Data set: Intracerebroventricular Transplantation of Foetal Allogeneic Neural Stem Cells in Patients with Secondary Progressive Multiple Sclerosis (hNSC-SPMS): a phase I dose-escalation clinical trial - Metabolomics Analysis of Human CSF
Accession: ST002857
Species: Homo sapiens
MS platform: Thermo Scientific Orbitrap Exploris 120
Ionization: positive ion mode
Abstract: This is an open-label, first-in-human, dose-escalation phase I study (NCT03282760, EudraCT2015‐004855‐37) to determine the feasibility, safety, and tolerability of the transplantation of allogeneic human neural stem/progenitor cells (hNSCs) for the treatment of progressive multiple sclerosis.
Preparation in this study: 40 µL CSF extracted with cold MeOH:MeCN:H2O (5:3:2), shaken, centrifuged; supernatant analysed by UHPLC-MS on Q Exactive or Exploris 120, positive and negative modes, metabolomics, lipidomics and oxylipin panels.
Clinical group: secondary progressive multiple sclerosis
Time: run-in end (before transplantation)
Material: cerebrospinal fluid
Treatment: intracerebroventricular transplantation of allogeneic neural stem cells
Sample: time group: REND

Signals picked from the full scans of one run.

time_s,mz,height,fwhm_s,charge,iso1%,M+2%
63,239.0114,7.8e4,5,-,-,-
63,119.0295,6.4e4,5,-,-,-
64,200.0004,1.5e5,9,-,-,-
64,595.1376,7.4e4,57,-,-,-
64,203.9715,7.4e4,6,-,-,-
64,218.1387,1.5e5,4,-,-,-
64,113.0599,6.8e4,42,-,-,-
64,224.0670,6.8e4,59,-,-,-
64,87.0442,1.2e5,15,-,-,-
64,168.0631,7.4e4,5,-,-,-
64,271.0925,5.5e4,5,-,-,-
64,171.1015,5.6e4,10,-,-,-
65,129.0660,1.0e5,9,-,-,-
65,257.1132,7.3e4,6,-,-,-
65,119.0294,8.6e4,2,-,-,-
65,188.0706,4.9e4,24,-,-,-
66,153.0659,1.7e5,7,-,-,-
66,434.1407,5.6e4,4,-,-,-
66,90.5071,3.6e5,4,-,-,-
66,107.0199,1.4e5,12,-,-,-
66,244.5336,5.7e4,4,-,-,-
66,125.5356,4.7e4,13,-,-,-
66,126.0551,1.1e5,68,-,-,-
66,119.5280,1.1e5,35,-,-,-
66,81.5206,2.8e5,48,-,-,-
67,235.2057,7.1e4,61,-,-,-
67,176.0318,5.8e4,6,-,-,-
67,194.0424,6.0e4,7,-,-,-
67,209.9642,5.6e4,6,-,-,-
67,308.8578,5.0e4,6,-,-,-
67,173.9597,5.4e4,18,-,-,-
68,90.5260,8.1e5,59,-,-,-
68,149.0449,1.2e5,52,-,-,-
68,119.0294,9.4e4,3,-,-,-
68,175.0899,7.7e4,65,-,-,-
68,120.0890,7.1e4,19,-,-,-
68,112.5197,5.8e4,1,-,-,-
68,189.9617,5.3e4,6,-,-,-
68,356.0696,4.6e4,6,-,-,-
69,232.9801,4.7e5,6,1,7,-
69,217.9566,1.3e5,6,-,-,-
69,204.0267,1.3e5,5,-,-,-
69,115.0755,8.5e4,15,-,-,-
69,204.9852,5.7e4,6,-,-,-
69,116.0528,2.4e5,9,-,-,-
69,669.1752,4.6e4,52,-,-,-
69,68.9935,4.4e5,18,-,-,-
69,295.2268,6.2e4,62,-,-,-
69,78.9990,5.9e4,6,-,-,-
69,112.5197,5.0e4,1,-,-,-
70,167.0554,1.8e5,58,-,-,-
70,630.1923,6.2e4,46,-,-,-
70,99.5313,1.0e5,30,-,-,-
70,98.0162,6.5e4,16,-,-,-
71,107.0199,1.4e5,2,-,-,-
71,234.9471,1.7e5,40,-,-,-
71,466.1275,5.5e4,49,-,-,-
72,296.0379,5.4e4,50,-,-,-
72,449.2942,9.0e4,28,-,-,-
72,169.9773,5.3e4,10,-,-,-
72,112.5192,5.3e4,4,-,-,-
73,311.2217,5.1e4,58,-,-,-
73,135.0805,6.3e4,54,-,-,-
73,155.0028,6.2e4,5,-,-,-
73,100.0141,1.5e5,62,-,-,-
73,99.5141,8.2e4,2,-,-,-
73,89.0109,6.4e4,7,-,-,-
73,244.9981,6.2e4,6,-,-,-
73,128.9043,5.3e4,52,-,-,-
73,281.2475,1.4e5,68,-,-,-
73,111.5302,4.7e4,12,-,-,-
74,265.2526,8.5e4,56,-,-,-
74,112.5197,5.9e4,4,-,-,-
74,338.3419,5.7e4,44,-,-,-
74,90.5070,3.1e5,1,-,-,-
75,101.0118,7.6e4,14,-,-,-
75,374.0975,6.3e4,60,-,-,-
75,113.0295,5.7e4,9,-,-,-
75,594.1584,9.0e4,66,-,-,-
76,259.1540,6.8e4,46,-,-,-
76,116.5243,4.7e4,22,-,-,-
76,119.0295,1.1e5,4,-,-,-
76,87.5058,4.8e4,6,-,-,-
77,68.9935,4.6e5,14,-,-,-
77,111.0442,4.8e4,4,-,-,-
77,130.0080,8.9e4,30,-,-,-
77,369.3516,8.8e4,66,-,-,-
77,98.0162,8.6e4,5,-,-,-
77,90.5071,3.7e5,5,-,-,-
77,171.9930,2.5e5,46,-,-,-
78,102.5088,4.6e4,7,-,-,-
79,101.5090,1.6e5,23,-,-,-
79,114.9716,1.2e5,45,-,-,-
79,199.1805,6.0e4,37,-,-,-
79,159.9648,6.3e4,36,-,-,-
79,70.0125,1.3e5,24,-,-,-
79,154.9669,1.0e5,38,-,-,-
79,555.1764,7.9e4,62,-,-,-
79,702.2141,6.2e4,31,-,-,-
79,178.9907,6.1e4,51,-,-,-
79,234.1319,5.4e4,29,-,-,-
80,343.2116,3.6e5,83,-,-,-
80,119.0294,8.4e4,3,-,-,-
80,99.5144,7.6e4,4,-,-,-
80,184.9855,3.3e5,41,-,-,-
80,115.9642,1.7e5,29,-,-,-
80,201.9909,9.8e4,60,-,-,-
80,355.0699,1.4e5,68,-,-,-
80,303.2530,8.7e4,56,-,-,-
80,263.2370,7.3e4,56,-,-,-
80,284.2665,6.8e4,58,-,-,-
81,359.3157,3.9e5,64,-,-,-
81,367.1500,1.5e5,12,-,-,-
81,521.1356,9.0e4,49,1,35,-
81,86.5057,4.7e4,6,-,-,-
81,465.1271,1.8e5,60,-,-,-
81,237.2213,1.1e5,66,-,-,-
81,143.0396,9.6e4,39,-,-,-
81,282.9104,6.5e4,18,-,-,-
81,122.0683,4.7e4,50,-,-,-
81,262.0922,1.5e5,11,-,-,-
82,101.0599,7.6e4,33,-,-,-
82,91.0277,5.4e4,27,-,-,-
82,77.0011,6.5e4,20,-,-,-
83,88.0043,5.6e4,4,-,-,-
83,299.0792,6.2e4,17,-,-,-
83,148.0185,6.1e4,31,-,-,-
83,130.9665,1.9e5,43,-,-,-
83,129.0547,8.5e4,54,-,-,-
83,142.9619,1.2e5,48,-,-,-
83,125.5356,5.8e4,11,-,-,-
84,158.0029,3.9e5,48,-,-,-
84,332.2877,3.4e5,66,-,-,-
84,101.0116,5.9e4,7,-,-,-
84,112.5196,5.1e4,1,-,-,-
84,87.0806,2.4e5,50,-,-,-
84,101.0963,1.7e5,51,-,-,-
84,84.0809,1.4e5,14,-,-,-
84,87.5058,7.4e4,5,-,-,-
84,188.0004,1.0e5,53,-,-,-
84,185.9833,4.6e4,43,-,-,-
84,148.9770,2.1e5,43,-,-,-
84,120.0237,6.6e4,29,-,-,-
84,197.0008,5.1e4,29,-,-,-
85,142.9591,8.4e4,54,-,-,-
85,90.5071,4.1e5,5,-,-,-
85,255.2319,3.3e5,78,-,-,-
85,156.9660,1.0e5,39,-,-,-
85,176.0134,9.6e4,43,-,-,-
85,83.5359,7.3e4,18,-,-,-
85,429.0888,6.5e4,52,-,-,-
86,75.0998,5.0e4,24,-,-,-
86,112.5279,5.8e5,63,-,-,-
86,91.0277,5.4e4,18,-,-,-
86,120.0809,5.5e5,14,-,-,-
86,108.5177,1.1e5,46,-,-,-
86,241.8839,5.1e4,21,-,-,-
87,256.2352,6.5e4,65,-,-,-
87,269.2475,5.0e4,65,-,-,-
87,109.5154,5.8e4,2,-,-,-
87,119.0857,5.1e5,61,-,-,-
87,239.2369,1.3e5,56,-,-,-
87,119.0295,9.4e4,4,-,-,-
87,125.9864,8.2e4,53,-,-,-
87,149.0597,4.7e4,14,-,-,-
87,170.1175,4.6e4,26,-,-,-
88,79.0179,2.0e5,48,-,-,-
88,146.0529,6.0e4,58,-,-,-
88,182.9618,4.9e4,36,-,-,-
88,391.0912,1.1e5,55,-,-,-
88,121.0843,5.0e4,8,-,-,-
88,120.5257,4.6e4,11,-,-,-
88,86.0064,7.8e4,49,-,-,-
88,117.5301,6.6e4,5,-,-,-
88,113.0294,5.9e4,2,-,-,-
88,113.0711,5.0e4,65,-,-,-
89,90.5071,4.2e5,2,-,-,-
89,224.0632,1.3e5,64,-,-,-
89,130.9046,4.7e4,39,-,-,-
89,283.2632,3.1e5,60,-,-,-
89,151.9497,1.8e5,53,-,-,-
89,169.9603,6.9e4,45,-,-,-
89,140.9618,6.8e4,43,-,-,-
89,129.9790,5.5e4,49,-,-,-
90,153.9485,1.3e5,51,-,-,-
90,193.9300,6.8e4,42,-,-,-
90,556.1729,6.5e4,9,-,-,-
90,78.5004,5.1e4,4,-,-,-
90,112.5196,4.9e4,1,-,-,-
90,257.2475,6.7e4,52,-,-,-
90,267.2683,5.9e4,26,-,-,-
90,83.0605,4.8e4,11,-,-,-
91,143.9590,7.3e4,33,-,-,-
91,98.0162,6.7e4,10,-,-,-
91,284.2948,4.9e4,18,-,-,-
91,270.2145,5.4e4,65,-,-,-
91,119.5174,4.6e4,13,-,-,-
92,112.9670,7.3e4,26,-,-,-
92,97.9689,4.8e4,37,-,-,-
92,234.1319,4.6e4,11,-,-,-
92,464.1304,2.9e5,60,-,-,-
93,107.5175,6.3e4,23,-,-,-
93,160.9725,5.2e4,26,-,-,-
93,111.5302,4.8e4,10,-,-,-
93,90.5071,3.9e5,4,-,-,-
93,456.1682,7.6e4,36,-,-,-
93,112.5197,5.0e4,4,-,-,-
93,88.0232,4.7e4,10,-,-,-
93,305.8995,6.5e4,23,-,-,-
93,73.0648,4.9e4,19,-,-,-
93,197.0007,4.6e4,19,-,-,-
94,149.9528,3.2e5,59,-,-,-
94,183.9856,8.6e4,54,-,-,-
94,362.2255,7.5e4,65,-,-,-
94,157.0859,7.5e4,26,-,-,-
94,178.9749,6.4e4,34,-,-,-
94,100.0114,2.3e5,64,-,-,-
94,91.0061,6.0e4,22,-,-,-
94,145.0496,8.1e5,67,-,-,-
94,100.0759,4.1e5,42,-,-,-
95,169.0971,5.5e4,12,-,-,-
95,90.5071,3.6e5,4,-,-,-
95,113.0295,6.4e4,3,-,-,-
96,167.9634,1.1e5,52,-,-,-
96,304.8915,6.9e4,26,-,-,-
96,106.5202,4.7e4,7,-,-,-
96,131.9037,6.0e4,33,-,-,-
97,200.9723,2.5e5,52,-,-,-
97,157.9738,9.2e4,55,-,-,-
97,123.0554,5.4e4,24,-,-,-
97,109.1014,5.1e4,38,-,-,-
97,112.5197,4.9e4,3,-,-,-
97,119.0295,1.0e5,3,-,-,-
98,389.1119,1.4e5,73,-,-,-
98,171.9591,6.2e4,62,-,-,-
98,87.5058,5.1e4,8,-,-,-
98,441.1886,9.0e4,25,-,-,-
98,276.8967,7.6e4,31,-,-,-
98,99.5149,7.2e4,4,-,-,-
98,101.0118,6.3e4,21,-,-,-
99,119.0295,8.2e4,3,-,-,-
99,279.2319,7.8e4,65,-,-,-
99,113.5281,6.9e4,22,-,-,-
100,537.1499,8.6e4,4,-,-,-
100,176.9719,3.0e5,44,-,-,-
100,257.2111,6.4e4,33,-,-,-
100,157.0857,5.8e4,2,-,-,-
101,90.5071,3.5e5,4,-,-,-
101,294.8629,4.9e4,10,-,-,-
101,112.5198,6.0e4,4,-,-,-
101,103.0392,2.0e5,53,-,-,-
102,215.0162,1.3e5,6,-,-,-
103,186.9562,5.3e5,41,-,-,-
103,194.1176,1.2e5,2,-,-,-
103,119.0294,7.2e4,3,-,-,-
103,204.9668,6.6e4,23,-,-,-
103,271.2268,5.7e5,84,-,-,-
103,115.0391,1.1e5,57,-,-,-
104,100.0395,6.2e4,57,-,-,-
104,247.1665,1.4e5,1,-,-,-
104,460.1941,1.0e5,1,-,-,-
104,252.0727,3.4e5,1,-,-,-
104,220.1180,1.6e5,2,-,-,-
104,173.0807,6.7e4,42,-,-,-
104,272.2301,1.1e5,79,-,-,-
105,155.1067,7.3e4,59,-,-,-
105,102.1279,5.9e4,16,-,-,-
105,232.1544,4.2e5,2,1,14,-
105,159.0258,2.9e5,1,-,-,-
105,166.0862,1.1e5,3,-,-,-
105,280.9968,9.9e4,1,-,-,-
105,149.9559,8.5e4,5,-,-,-
105,156.0421,8.1e4,15,-,-,-
105,155.0703,7.6e4,14,-,-,-
105,213.0758,7.6e4,66,-,-,-
105,283.1904,6.5e4,9,-,-,-
106,173.1285,2.4e5,1,-,-,-
106,199.9879,2.1e5,41,-,-,-
106,195.1227,8.7e4,1,-,-,-
106,217.1046,1.4e5,1,-,-,-
106,174.1124,8.2e4,2,-,-,-
106,184.4854,5.5e4,4,-,-,-
106,77.0011,5.0e4,5,-,-,-
106,298.0969,8.2e5,1,-,-,-
106,123.9645,7.4e5,4,-,-,-
106,247.1289,2.9e5,1,-,-,-
106,157.0835,1.7e5,2,-,-,-
106,124.0394,1.3e5,76,-,-,-
106,136.1122,1.2e5,2,-,-,-
106,243.1955,5.4e4,65,-,-,-
106,299.2581,3.1e5,82,1,24,-
106,156.9906,1.4e5,6,-,-,-
106,303.8837,8.0e4,5,-,-,-
106,146.1176,8.0e4,1,-,-,-
106,147.9774,7.7e4,3,-,-,-
106,141.0911,6.8e4,26,-,-,-
106,143.0703,6.8e4,20,-,-,-
106,112.5196,5.6e4,5,-,-,-
106,89.0108,5.5e4,10,-,-,-
106,145.0352,5.3e4,15,-,-,-
106,189.9798,5.0e4,5,-,-,-
106,150.0142,4.7e4,11,-,-,-
106,156.1019,4.7e4,8,-,-,-
107,152.1070,2.7e5,1,-,-,-
107,239.1490,2.6e5,1,-,-,-
107,173.0808,6.5e4,5,-,-,-
107,261.1445,3.7e5,1,-,-,-
107,159.0917,2.1e5,1,-,-,-
107,165.9829,4.9e4,5,-,-,-
107,195.1128,3.7e5,1,-,-,-
107,506.9626,1.6e5,1,-,-,-
107,115.0755,1.3e5,2,-,-,-
107,508.9606,1.3e5,1,-,-,-
107,117.9597,8.0e4,7,-,-,-
107,158.1539,7.2e4,65,-,-,-
107,157.0859,6.4e4,6,-,-,-
107,83.0605,6.1e4,6,-,-,-
107,147.0309,5.6e4,1,-,-,-
107,244.1544,2.8e5,1,-,-,-
107,192.9762,2.1e5,35,-,-,-
107,160.0968,1.1e5,2,-,-,-
107,139.9880,7.1e4,5,-,-,-
107,365.1935,6.9e4,12,-,-,-
107,318.8866,6.5e4,33,-,-,-
107,634.1515,5.1e4,4,-,-,-
107,142.0863,4.9e4,4,-,-,-
107,101.0116,4.8e4,2,-,-,-
107,174.0292,4.8e4,4,-,-,-
108,227.1253,2.4e5,1,-,-,-
108,344.2279,2.3e5,1,-,-,-
108,158.0964,1.6e5,1,-,-,-
108,169.0859,7.9e4,58,-,-,-
108,155.9907,6.5e4,4,-,-,-
108,183.0991,2.7e5,1,-,-,-
108,560.1321,6.9e4,4,-,-,-
108,388.2542,4.7e5,1,-,-,-
108,269.1261,4.5e5,1,-,-,-
108,158.1175,4.0e5,1,-,-,-
108,180.0995,2.0e5,1,-,-,-
108,150.1277,1.5e5,1,-,-,-
108,172.0402,1.0e5,1,-,-,-
108,225.1096,8.2e4,3,-,-,-
108,158.9861,6.6e4,6,-,-,-
109,255.1565,9.9e4,2,-,-,-
109,890.4467,7.1e5,1,-,-,-
109,891.8471,7.1e5,1,-,-,-
109,955.0485,6.5e5,1,-,-,-
109,786.6887,6.2e5,1,-,-,-
109,835.7941,6.1e5,1,1,44,-
109,785.8069,5.8e5,1,-,-,-
109,834.7941,5.8e5,1,-,-,-
109,890.3801,5.7e5,1,-,-,-
109,786.8068,5.6e5,1,-,-,-
109,836.1066,5.5e5,1,-,-,-
109,786.7478,5.5e5,1,-,-,-
109,835.6692,5.2e5,1,2,77,-
109,954.9778,5.0e5,1,2,84,-
109,835.7310,4.7e5,1,-,-,-
109,890.3134,4.7e5,1,3,110,-
109,834.8577,4.7e5,1,-,-,-
109,787.0422,4.6e5,1,-,-,-
109,953.7619,4.3e5,1,2,93,-
109,953.8354,4.3e5,1,-,-,-
109,953.9068,4.3e5,1,-,-,-
109,786.0438,3.7e5,1,-,-,-
109,893.8451,2.7e5,1,-,-,-
109,891.9807,2.7e5,1,-,-,-
109,955.6210,2.6e5,1,-,-,-
109,890.7819,2.4e5,1,-,-,-
109,892.4456,2.2e5,1,-,-,-
109,884.7092,1.8e5,1,-,-,-
109,885.8469,1.7e5,2,-,-,-
110,829.9473,2.7e5,1,-,-,-
110,737.5090,3.5e5,1,3,71,-
110,829.5723,3.0e5,2,-,-,-
110,459.2567,2.3e5,2,-,-,-
110,721.3858,1.9e5,2,-,-,-
110,757.3035,1.8e5,3,-,-,-
110,756.3994,1.7e5,1,-,-,-
110,112.5197,1.1e5,3,-,-,-
110,737.6204,3.8e5,1,-,-,-
110,215.1253,3.4e5,1,-,-,-
110,829.6971,2.4e5,2,-,-,-
110,107.0199,1.8e5,42,-,-,-
110,192.0655,1.6e5,1,-,-,-
110,934.0235,1.6e5,1,-,-,-
110,189.1485,1.1e5,1,-,-,-
110,153.9485,8.9e4,4,-,-,-
110,202.0475,6.9e5,1,-,-,-
110,190.9793,3.5e5,38,-,-,-
110,211.1304,3.0e5,1,-,-,-
110,737.7316,2.6e5,2,-,-,-
110,756.4482,1.0e5,1,-,-,-
111,171.1380,2.3e5,2,-,-,-
111,757.4027,1.6e5,1,-,-,-
111,170.1175,1.3e5,2,-,-,-
111,797.0561,1.2e5,2,-,-,-
111,385.2198,5.1e5,1,-,-,-
111,363.2378,4.1e5,1,-,-,-
111,269.1722,2.4e5,1,-,-,-
